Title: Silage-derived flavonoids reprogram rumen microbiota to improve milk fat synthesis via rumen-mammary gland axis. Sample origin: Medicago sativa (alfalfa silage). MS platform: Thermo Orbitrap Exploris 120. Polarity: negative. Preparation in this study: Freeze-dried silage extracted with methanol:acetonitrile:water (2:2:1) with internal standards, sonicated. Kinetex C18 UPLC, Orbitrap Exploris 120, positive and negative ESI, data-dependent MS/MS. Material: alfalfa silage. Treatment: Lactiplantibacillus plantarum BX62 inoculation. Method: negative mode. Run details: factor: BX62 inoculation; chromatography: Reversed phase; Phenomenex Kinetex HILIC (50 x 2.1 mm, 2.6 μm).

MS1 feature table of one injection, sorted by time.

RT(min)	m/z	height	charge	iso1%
3.02	625.211	1.2e6	-	-
3.02	609.144	1.2e6	-	-
3.02	556.192	1.1e6	-	-
3.03	492.144	4.9e6	2	63
3.03	245.138	4.5e6	-	-
3.03	331.211	3.3e6	-	-
3.03	985.293	2.8e6	1	48
3.03	307.045	2.6e6	-	-
3.03	271.190	2.4e6	-	-
3.03	339.085	1.3e6	-	-
3.03	495.115	1.3e6	-	-
3.03	419.169	1.2e6	-	-
3.03	401.108	9.9e5	-	-
3.04	225.149	1.9e6	-	-
3.04	783.383	1.7e6	-	-
3.04	320.152	1.5e6	-	-
3.04	345.143	1.2e6	-	-
3.04	237.112	4.6e6	-	-
3.04	294.133	2.7e6	-	-
3.04	87.692	2.1e6	-	-
3.04	303.134	2.0e6	-	-
3.04	251.055	1.8e6	-	-
3.04	523.143	1.7e6	1	38
3.04	307.092	1.6e6	-	-
3.04	579.135	1.5e6	-	-
3.04	551.223	1.1e6	-	-
3.05	615.188	4.2e6	1	31
3.05	303.050	2.9e6	-	-
3.05	401.123	2.5e6	-	-
3.05	261.125	2.4e6	-	-
3.05	192.996	1.8e6	-	-
3.05	419.133	7.9e6	1	21
3.05	266.102	6.4e6	1	13
3.05	87.692	3.2e6	-	-
3.05	591.123	2.3e6	-	-
3.05	1015.304	2.0e6	1	56
3.05	494.105	1.5e6	2	67
3.05	314.066	1.3e6	-	-
3.05	391.175	1.0e6	-	-
3.05	191.055	9.9e5	-	-
3.06	507.149	5.4e6	2	55
3.06	109.029	5.4e6	-	-
3.06	255.123	4.5e6	1	15
3.06	261.169	4.4e6	1	17
3.06	843.159	3.5e6	1	43
3.06	253.107	3.2e6	-	-
3.06	135.008	3.0e6	-	-
3.06	509.091	2.9e6	2	43
3.06	287.185	2.9e6	-	-
3.06	311.076	2.8e6	-	-
3.06	467.157	2.2e6	-	-
3.06	273.039	2.2e6	-	-
3.06	340.580	1.2e6	-	-
3.06	331.092	9.6e5	-	-
3.07	257.055	3.8e6	2	34
3.07	693.276	3.3e6	1	46
3.07	751.294	2.8e6	1	47
3.07	403.138	2.2e6	-	-
3.07	394.107	1.8e6	2	58
3.07	491.117	1.4e6	-	-
3.07	217.144	1.3e6	-	-
3.07	303.088	1.2e6	-	-
3.07	494.086	6.5e6	2	48
3.07	373.139	4.0e6	1	20
3.07	353.086	3.3e6	-	-
3.07	463.086	2.9e6	-	-
3.07	767.164	2.6e6	1	43
3.07	805.214	2.0e6	1	44
3.07	464.205	1.1e6	-	-
3.07	185.117	1.1e6	-	-
3.07	255.040	1.1e6	-	-
3.07	605.184	9.8e5	-	-
3.08	359.078	5.2e6	1	16
3.08	759.210	4.9e6	1	43
3.08	383.078	3.9e6	2	43
3.08	524.202	3.0e6	1	37
3.08	195.102	2.4e6	-	-
3.08	407.077	2.2e6	2	47
3.08	338.159	2.1e6	-	-
3.08	631.237	2.1e6	1	34
3.08	479.100	2.1e6	2	44
3.08	241.143	2.0e6	-	-
3.08	401.159	1.4e6	-	-
3.08	651.190	1.0e6	-	-
3.08	177.055	4.3e6	-	-
3.08	320.116	4.0e6	-	-
3.08	195.138	2.2e6	-	-
3.08	297.169	1.8e6	-	-
3.08	431.133	1.3e6	-	-
3.08	463.195	1.0e6	-	-
3.09	283.154	6.7e6	1	17
3.09	411.131	6.2e6	1	18
3.09	891.362	4.2e6	1	53
3.09	267.086	3.3e6	-	-
3.09	887.688	2.4e6	-	-
3.09	329.113	1.9e6	-	-
3.09	447.185	1.9e6	-	-
3.09	378.176	1.8e6	-	-
3.09	344.170	1.8e6	-	-
3.09	301.070	1.8e6	-	-
3.09	872.181	1.7e6	2	100
3.09	329.170	1.4e6	-	-
3.09	259.109	1.1e6	-	-
3.09	615.205	1.0e6	-	-
3.09	98.578	9.6e5	-	-
3.10	679.219	7.6e6	1	41
3.10	333.190	2.4e6	-	-
3.10	591.199	2.0e6	-	-
3.10	355.102	1.9e6	-	-
3.10	179.107	1.6e6	-	-
3.10	237.076	1.4e6	-	-
3.10	645.252	1.1e6	-	-
3.10	787.205	1.0e6	-	-
3.10	553.206	5.9e6	1	40
3.10	813.149	4.7e6	1	41
3.10	393.048	4.3e6	-	-
3.10	373.127	3.9e6	1	23
3.10	960.197	3.4e6	2	89
3.10	317.196	3.1e6	1	21
3.10	794.213	2.5e6	2	71
3.10	244.118	2.4e6	-	-
3.10	639.154	1.2e6	-	-
3.10	686.223	1.0e6	-	-
3.11	479.081	5.1e6	2	47
3.11	663.265	5.0e6	1	35
3.11	459.128	3.4e6	1	31
3.11	153.012	3.0e6	-	-
3.11	273.133	2.7e6	-	-
3.11	567.186	1.9e6	-	-
3.11	275.149	1.8e6	-	-
3.11	369.132	1.8e6	-	-
3.11	147.045	1.6e6	-	-
3.11	271.060	1.6e6	-	-
3.11	559.201	1.0e6	-	-
3.11	637.139	1.0e6	-	-
3.11	200.092	9.6e5	-	-
3.11	367.102	4.6e6	1	20
3.11	695.170	3.6e6	2	70
3.11	503.248	2.5e6	-	-
3.11	301.176	1.5e6	-	-
3.11	531.170	1.3e6	-	-
3.11	599.211	1.2e6	-	-
3.11	286.165	9.6e5	-	-
3.11	248.092	9.6e5	-	-
3.12	943.175	5.0e6	1	43
3.12	466.173	2.2e6	-	-
3.12	295.118	2.0e6	-	-
3.12	363.070	1.6e6	-	-
3.12	397.198	1.6e6	-	-
3.12	299.160	1.5e6	-	-
3.12	464.094	1.5e6	-	-
3.12	461.147	1.5e6	-	-
3.12	392.073	1.4e6	-	-
3.12	510.186	1.1e6	-	-
3.12	417.117	1.1e6	-	-
3.13	363.128	6.3e6	1	20
3.13	945.190	4.7e6	2	78
3.13	708.175	3.7e6	1	41
3.13	583.201	3.7e6	1	32
3.13	259.117	3.5e6	-	-
3.13	1033.708	3.2e6	-	-
3.13	397.113	3.0e6	-	-
3.13	462.215	3.0e6	-	-
3.13	795.183	2.1e6	-	-
3.13	781.307	2.1e6	1	56
3.13	378.154	1.9e6	-	-
3.13	651.311	1.7e6	-	-
3.13	388.134	1.2e6	-	-
3.13	345.096	1.1e6	-	-
3.13	293.066	1.1e6	-	-
3.13	295.061	1.0e6	-	-
3.13	296.095	1.0e6	-	-
3.13	537.217	8.3e6	1	24
3.13	1011.200	6.7e6	1	52
3.13	696.177	5.4e6	2	66
3.13	305.105	5.0e6	-	-
3.13	329.065	3.6e6	1	16
3.13	867.326	2.5e6	1	44
3.13	268.105	1.9e6	-	-
3.13	725.300	1.7e6	-	-
3.13	303.060	9.7e5	-	-
3.14	419.169	4.9e6	1	30
3.14	383.125	3.1e6	2	33
3.14	395.124	2.9e6	-	-
3.14	435.186	1.7e6	-	-
3.14	207.065	1.3e6	-	-
3.14	421.186	1.3e6	-	-
3.14	387.131	8.2e6	-	-
3.14	757.195	7.1e6	1	42
3.14	309.017	2.8e6	-	-
3.14	413.146	2.4e6	-	-
3.14	767.259	1.9e6	-	-
3.14	462.189	1.8e6	-	-
3.14	629.221	1.4e6	-	-
3.14	220.097	1.0e6	-	-
3.14	458.238	1.0e6	-	-
3.15	526.120	8.3e6	2	54
3.15	819.232	4.7e6	1	50
3.15	429.175	4.0e6	1	25
3.15	392.169	2.5e6	1	23
